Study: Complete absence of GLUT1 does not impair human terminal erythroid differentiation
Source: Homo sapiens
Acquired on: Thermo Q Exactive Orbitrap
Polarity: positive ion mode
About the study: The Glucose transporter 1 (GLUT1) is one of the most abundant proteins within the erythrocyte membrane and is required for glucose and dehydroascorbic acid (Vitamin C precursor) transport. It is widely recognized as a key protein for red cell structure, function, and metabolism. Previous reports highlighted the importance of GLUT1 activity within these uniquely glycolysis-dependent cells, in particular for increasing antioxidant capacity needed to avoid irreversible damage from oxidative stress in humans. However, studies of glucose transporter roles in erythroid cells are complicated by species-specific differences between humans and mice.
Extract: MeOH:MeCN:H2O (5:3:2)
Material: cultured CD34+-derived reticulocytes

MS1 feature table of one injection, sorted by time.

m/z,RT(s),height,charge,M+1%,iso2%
513.4117,158,9.3e3,-,-,-
86.0800,158,8.2e3,-,-,-
129.0659,158,7.1e3,-,-,-
326.3048,159,3.5e4,-,-,-
575.4122,159,2.7e4,-,-,-
465.3778,159,1.1e4,-,-,-
554.4618,159,8.9e3,-,-,-
144.1018,159,6.8e3,-,-,-
482.4042,159,2.3e5,1,28,5
526.4305,159,1.5e5,1,29,6
487.3596,159,1.2e5,1,26,-
531.3861,159,5.2e4,1,27,-
610.1832,159,5.2e4,1,52,36
520.3389,159,2.9e4,1,37,-
510.4355,159,2.8e4,1,29,-
544.3389,159,2.2e4,1,26,-
239.1484,159,1.7e4,-,-,-
313.1540,159,1.6e4,-,-,-
449.3706,159,1.4e4,-,-,-
459.3073,159,9.4e3,-,-,-
636.4582,159,8.9e3,-,-,-
566.3213,159,7.2e3,-,-,-
503.3334,159,7.0e3,-,-,-
816.5446,159,6.5e3,-,-,-
195.1225,160,6.3e4,-,-,-
466.4095,160,4.4e4,-,-,-
224.1278,160,1.2e4,-,-,-
542.3207,160,1.0e4,-,-,-
415.2816,160,9.2e3,-,-,-
438.3781,160,2.7e5,1,26,5
259.0937,160,6.8e4,-,-,-
237.1117,160,6.5e4,-,-,-
427.3886,160,4.0e4,1,26,-
425.2865,160,3.7e4,-,-,-
238.1198,160,3.4e4,-,-,-
177.0908,160,2.7e4,-,-,-
219.1013,160,1.5e4,-,-,-
469.3859,160,1.0e4,-,-,-
840.5731,160,8.7e3,-,-,-
536.3336,160,8.7e3,-,-,-
394.3520,161,3.0e5,1,25,3
399.3074,161,3.0e5,1,22,3
311.2550,161,1.5e5,1,18,-
350.3258,161,1.2e5,1,23,-
151.0963,161,1.1e5,-,-,-
377.3254,161,1.0e5,1,22,-
422.3831,161,9.0e4,1,23,-
378.3571,161,8.7e4,1,20,-
333.2993,161,6.4e4,1,19,-
575.4773,161,5.1e4,1,38,-
116.1436,161,3.1e4,-,-,-
421.3512,161,2.6e4,-,-,-
107.0706,161,2.5e4,-,-,-
334.3308,161,2.4e4,-,-,-
110.5220,161,2.2e4,-,-,-
597.4594,161,1.8e4,-,-,-
336.2773,161,1.3e4,-,-,-
532.3388,161,1.2e4,-,-,-
117.1388,161,7.5e3,-,-,-
103.1315,161,7.0e3,-,-,-
223.0633,161,2.8e5,-,-,-
537.1485,161,1.8e5,1,51,30
355.0692,161,1.7e5,1,26,17
575.1042,161,1.5e5,1,44,39
519.1381,161,1.0e5,1,49,26
297.0819,161,6.7e4,-,-,-
281.0504,161,4.3e4,-,-,-
248.0585,161,3.9e4,-,-,-
224.0627,161,3.8e4,-,-,-
445.1190,161,3.4e4,-,-,-
149.0447,161,2.9e4,-,-,-
225.0601,161,2.8e4,-,-,-
315.0923,161,2.1e4,-,-,-
190.0711,161,2.0e4,-,-,-
580.3599,161,1.5e4,-,-,-
184.8887,161,1.4e4,-,-,-
111.5222,162,9.1e3,-,-,-
811.6033,162,8.6e3,-,-,-
77.9995,162,8.2e3,-,-,-
182.9616,162,3.8e4,-,-,-
131.1179,162,2.7e4,-,-,-
178.9904,162,2.1e4,-,-,-
289.2732,162,1.3e4,-,-,-
115.5739,162,8.2e3,-,-,-
165.9908,162,7.0e3,-,-,-
562.3492,162,6.9e3,-,-,-
100.5104,162,6.8e3,-,-,-
735.4427,163,2.5e4,-,-,-
438.2971,163,1.8e4,-,-,-
369.2606,163,1.6e4,-,-,-
200.9721,163,1.5e4,-,-,-
117.0661,163,1.5e4,-,-,-
75.0561,163,1.3e4,-,-,-
126.0663,163,1.1e4,-,-,-
197.1031,163,1.1e4,-,-,-
79.0298,163,9.4e3,-,-,-
340.3568,163,8.5e3,-,-,-
139.0736,163,8.0e3,-,-,-
241.2033,163,7.4e3,-,-,-
819.6016,163,7.0e3,-,-,-
257.1355,163,6.5e3,-,-,-
368.4245,163,1.9e4,-,-,-
224.9877,163,1.0e4,-,-,-
442.3003,163,9.2e3,-,-,-
420.4041,163,8.2e3,-,-,-
759.6346,163,7.3e3,-,-,-
718.5366,164,4.1e4,-,-,-
754.5345,164,3.6e4,-,-,-
733.5559,164,2.5e4,-,-,-
690.5611,164,2.5e4,-,-,-
425.3592,164,1.4e4,-,-,-
222.1122,164,1.3e4,-,-,-
453.3333,164,8.8e3,-,-,-
776.5172,164,7.5e3,-,-,-
118.0653,164,6.7e3,-,-,-
131.5335,164,1.2e4,-,-,-
354.3358,164,1.1e4,-,-,-
376.3180,164,9.3e3,-,-,-
146.1174,164,6.6e3,-,-,-
99.0557,165,2.2e5,-,-,-
100.0636,165,2.2e5,-,-,-
72.0690,165,1.3e5,-,-,-
223.9880,165,1.0e5,-,-,-
111.0205,165,7.9e4,-,-,-
98.0717,165,5.9e4,-,-,-
110.5220,165,2.5e4,-,-,-
90.0919,165,1.7e4,-,-,-
355.1518,165,1.4e4,-,-,-
431.3514,165,9.3e3,-,-,-
87.0923,165,9.3e4,-,-,-
177.1133,165,1.0e4,-,-,-
115.0869,165,8.3e3,-,-,-
97.0639,165,7.8e3,-,-,-
108.0811,165,6.9e3,-,-,-
256.2630,166,2.0e5,1,18,-
464.3128,166,2.0e4,-,-,-
548.3338,166,9.3e3,-,-,-
399.7636,166,6.7e3,-,-,-
824.6488,166,6.6e3,-,-,-
344.2883,166,1.0e4,-,-,-
538.5185,167,3.8e4,1,34,-
560.5006,167,2.8e4,1,38,-
461.3228,167,2.7e4,-,-,-
407.3517,167,2.1e4,-,-,-
393.3468,167,1.9e4,-,-,-
520.5082,167,1.5e4,-,-,-
433.3397,167,1.5e4,-,-,-
137.9640,167,8.2e3,-,-,-
838.6310,167,7.5e3,-,-,-
792.5870,167,6.8e3,-,-,-
762.5031,167,1.0e5,1,51,-
493.3492,167,2.3e4,-,-,-
833.6484,167,8.2e3,-,-,-
815.6917,167,7.8e3,-,-,-
343.1309,167,7.5e3,-,-,-
282.2786,168,8.6e4,-,-,-
488.3936,168,1.5e4,-,-,-
628.4983,168,1.5e4,-,-,-
464.3727,168,1.2e4,-,-,-
785.4876,168,1.2e4,-,-,-
516.4253,168,1.0e4,-,-,-
734.5623,168,8.7e3,-,-,-
508.1876,168,8.4e3,-,-,-
628.1931,168,6.2e3,-,-,-
584.4721,169,3.1e4,1,37,-
228.2319,169,2.4e4,-,-,-
419.3145,169,2.3e4,1,34,-
778.4762,169,7.6e3,-,-,-
352.2904,169,6.6e3,-,-,-
399.1781,169,9.4e3,-,-,-
406.7472,170,8.4e3,-,-,-
132.1019,170,7.1e3,-,-,-
702.2120,170,6.9e3,-,-,-
501.3754,170,4.2e4,1,30,-
162.9068,170,3.1e4,-,-,-
140.1181,170,2.0e4,-,-,-
86.0607,170,1.5e4,-,-,-
564.3648,170,1.3e4,-,-,-
622.4430,170,1.1e4,-,-,-
717.5886,170,9.9e3,-,-,-
112.0953,170,9.0e3,-,-,-
457.3491,171,1.1e5,1,31,-
452.3937,171,9.7e4,1,27,-
788.5189,171,8.7e4,1,47,-
496.4199,171,7.8e4,1,31,-
540.4461,171,5.3e4,1,31,-
732.5523,171,5.2e4,-,-,-
754.5676,171,3.2e4,1,41,-
784.4855,171,2.8e4,-,-,-
545.4014,171,1.9e4,-,-,-
719.5400,171,1.8e4,-,-,-
480.4251,171,1.5e4,-,-,-
780.5846,171,1.2e4,1,43,-
397.7239,171,1.1e4,-,-,-
377.1961,171,1.0e4,-,-,-
257.1674,171,8.2e3,-,-,-
773.6233,171,7.8e3,-,-,-
297.2399,171,6.6e3,-,-,-
766.5366,171,2.2e5,1,50,-
408.3676,171,1.2e5,1,27,-
413.3230,171,1.0e5,1,28,-
436.3989,171,3.3e4,1,29,-
391.3411,171,3.3e4,-,-,-
195.1225,171,2.2e4,-,-,-
810.5002,171,2.1e4,1,49,-
745.5551,171,1.4e4,-,-,-
424.3625,171,9.4e3,-,-,-
798.6282,171,8.2e3,-,-,-
443.2041,171,7.4e3,-,-,-
319.2839,171,6.7e3,-,-,-
369.2969,172,1.4e5,1,25,-
520.3388,172,1.0e5,1,33,-
364.3414,172,5.8e4,1,19,-
151.0967,172,4.5e4,-,-,-
392.3727,172,3.2e4,-,-,-
354.3359,172,3.0e4,-,-,-
542.3209,172,3.0e4,-,-,-
376.3179,172,2.9e4,-,-,-
347.3150,172,2.5e4,-,-,-
421.2220,172,1.6e4,-,-,-
104.1074,172,1.6e4,-,-,-
487.2304,172,9.5e3,-,-,-
227.1250,172,6.6e3,-,-,-
325.2707,172,6.1e4,1,18,-
113.1076,172,3.8e4,-,-,-
308.2942,172,2.2e4,-,-,-
107.0706,172,1.6e4,-,-,-
336.3253,172,1.4e4,-,-,-
84.0814,172,1.4e4,-,-,-
348.3466,172,1.3e4,-,-,-
411.7395,172,1.3e4,-,-,-
165.0770,172,1.2e4,-,-,-
130.0499,172,7.1e3,-,-,-
279.1586,172,6.8e3,-,-,-
164.1433,172,6.7e3,-,-,-
108.0560,173,2.0e4,-,-,-
175.0978,173,1.6e4,-,-,-
177.0769,173,9.6e3,-,-,-
257.1355,173,8.1e3,-,-,-
102.0747,173,6.8e3,-,-,-
115.5739,173,6.6e3,-,-,-
113.9639,173,5.0e4,-,-,-
153.1133,173,4.3e4,-,-,-
110.5220,173,3.1e4,-,-,-
204.1231,173,9.4e3,-,-,-
410.7312,173,9.1e3,-,-,-
543.3243,173,9.0e3,-,-,-
157.0833,173,8.9e3,-,-,-
142.1105,173,8.0e3,-,-,-
154.1337,173,6.8e3,-,-,-
100.0636,174,2.6e5,-,-,-
72.0690,174,1.7e5,-,-,-
128.1183,174,4.3e4,-,-,-
205.0169,174,3.4e4,-,-,-
70.0660,174,3.1e4,-,-,-
138.9952,174,1.6e4,-,-,-
86.0800,174,1.4e4,-,-,-
465.2485,174,1.3e4,-,-,-
114.1028,174,1.2e4,-,-,-
385.2916,174,8.7e3,-,-,-
380.3363,174,7.6e3,-,-,-
123.0792,174,1.4e5,-,-,-
82.0532,174,1.1e5,-,-,-
377.3132,174,1.1e5,1,21,-
355.3312,174,1.1e5,1,21,-
68.0503,174,3.2e4,-,-,-
400.3890,174,2.1e4,-,-,-
207.0173,174,7.5e3,-,-,-
98.5125,175,1.3e5,-,-,-
89.5073,175,7.0e4,-,-,-
429.3180,175,2.6e4,1,31,-
109.0227,175,2.4e4,-,-,-
393.3468,175,2.0e4,-,-,-
415.3290,175,1.3e4,-,-,-
367.3353,175,1.3e4,-,-,-
97.5148,175,9.6e3,-,-,-
739.5073,175,6.8e3,-,-,-
154.9900,175,6.2e4,-,-,-
383.3301,175,4.0e4,1,29,-
619.3088,175,2.4e4,1,33,-
141.9585,175,2.4e4,-,-,-
862.6235,175,1.5e4,-,-,-
197.1031,175,1.5e4,-,-,-
176.1055,175,8.1e3,-,-,-
117.1025,175,7.7e3,-,-,-
140.9511,175,7.2e3,-,-,-
178.1085,175,6.2e3,-,-,-
408.3077,176,3.1e5,1,24,-
226.1798,176,2.7e5,1,15,-
140.0817,176,2.7e5,-,-,-
244.1904,176,2.3e5,1,15,-
179.0925,176,1.9e5,-,-,-
431.3837,176,1.7e5,1,27,-
209.1534,176,1.2e5,-,-,-
122.0714,176,1.1e5,1,8,-
250.1773,176,7.9e4,-,-,-
173.1323,176,6.9e4,-,-,-
136.0868,176,6.7e4,-,-,-
198.1850,176,6.4e4,-,-,-
221.1747,176,6.4e4,-,-,-
191.1428,176,5.3e4,-,-,-
208.1693,176,5.3e4,-,-,-
124.0507,176,5.2e4,-,-,-
163.1479,176,4.8e4,-,-,-
74.0608,176,4.7e4,-,-,-
266.1722,176,4.5e4,-,-,-
182.9850,176,4.4e4,-,-,-
137.0821,176,4.3e4,-,-,-
193.1585,176,4.3e4,-,-,-
211.1690,176,3.7e4,-,-,-
181.1584,176,3.7e4,-,-,-
161.0820,176,3.5e4,-,-,-
120.0558,176,3.4e4,-,-,-
227.1638,176,3.2e4,-,-,-
175.1479,176,3.0e4,-,-,-
424.2814,176,2.9e4,-,-,-
148.0868,176,2.9e4,-,-,-
155.1289,176,2.8e4,-,-,-
96.0687,176,2.6e4,-,-,-
121.0636,176,2.6e4,-,-,-
362.3023,176,2.4e4,-,-,-
152.0817,176,2.4e4,-,-,-
135.0790,176,2.3e4,-,-,-
107.0607,176,2.2e4,-,-,-
134.0712,176,2.0e4,-,-,-
118.0653,176,1.6e4,-,-,-
111.0556,176,1.5e4,-,-,-
884.6044,176,1.4e4,-,-,-
170.1538,176,1.4e4,-,-,-
115.0505,176,1.4e4,-,-,-
109.1015,176,1.4e4,-,-,-
75.0561,176,1.4e4,-,-,-
177.1133,176,1.3e4,-,-,-
126.0663,176,1.2e4,-,-,-
128.1070,176,1.2e4,-,-,-
101.1078,176,1.1e4,-,-,-
457.3286,176,1.1e4,-,-,-
115.0869,176,1.0e4,-,-,-
126.0914,176,9.5e3,-,-,-
106.0404,176,9.0e3,-,-,-
90.0556,176,8.3e3,-,-,-
139.1229,176,7.3e3,-,-,-
174.0898,176,6.9e3,-,-,-
139.0501,176,6.8e3,-,-,-
114.0665,176,6.7e3,-,-,-
724.5259,176,1.3e5,1,38,11
716.5212,176,3.5e4,1,47,-
575.2828,176,2.2e4,-,-,-
99.5127,176,2.0e4,-,-,-
114.0916,176,2.0e4,-,-,-
663.3348,176,1.3e4,-,-,-
99.0142,176,1.1e4,-,-,-
164.1011,176,1.1e4,-,-,-
174.9533,176,1.0e4,-,-,-
512.4149,176,9.8e3,-,-,-
163.9903,177,6.0e4,-,-,-
746.5081,177,3.6e4,1,45,-
473.3442,177,2.3e4,-,-,-
517.3704,177,1.6e4,-,-,-
131.9297,177,1.2e4,-,-,-
77.9995,177,1.1e4,-,-,-
561.3961,177,9.8e3,-,-,-
556.4407,177,9.1e3,-,-,-
357.1465,177,1.6e4,-,-,-
701.7925,177,1.4e4,-,-,-
202.1085,177,1.1e4,-,-,-
139.0737,177,9.2e3,-,-,-
559.1306,177,8.9e3,-,-,-
267.1563,177,7.5e3,-,-,-
163.0976,178,1.0e5,-,-,-
138.0661,178,3.3e4,-,-,-
141.0850,178,1.9e4,-,-,-
180.0959,178,1.7e4,-,-,-
531.2567,178,1.4e4,-,-,-
128.9508,178,9.5e3,-,-,-
85.0767,178,3.1e5,-,-,-
99.0557,178,3.0e5,-,-,-
101.0714,178,1.5e5,-,-,-
126.1027,178,1.0e5,-,-,-
112.0872,178,9.2e4,-,-,-
97.0765,178,6.8e4,-,-,-
110.0716,178,6.7e4,-,-,-
95.0609,178,5.5e4,-,-,-
96.0561,178,4.3e4,-,-,-
334.3099,178,2.4e4,-,-,-
72.0816,178,2.2e4,-,-,-
123.0554,178,2.1e4,-,-,-
112.0508,178,2.0e4,-,-,-
167.1290,178,1.9e4,-,-,-
100.0398,178,1.7e4,-,-,-
149.0821,178,1.7e4,-,-,-
160.0742,178,1.5e4,-,-,-
84.0450,178,1.3e4,-,-,-
112.0635,178,1.3e4,-,-,-
82.0658,178,1.0e4,-,-,-
79.0298,178,9.9e3,-,-,-
167.0926,178,9.9e3,-,-,-
97.0639,178,8.8e3,-,-,-
687.4409,179,1.8e4,-,-,-
122.9641,179,1.5e4,-,-,-
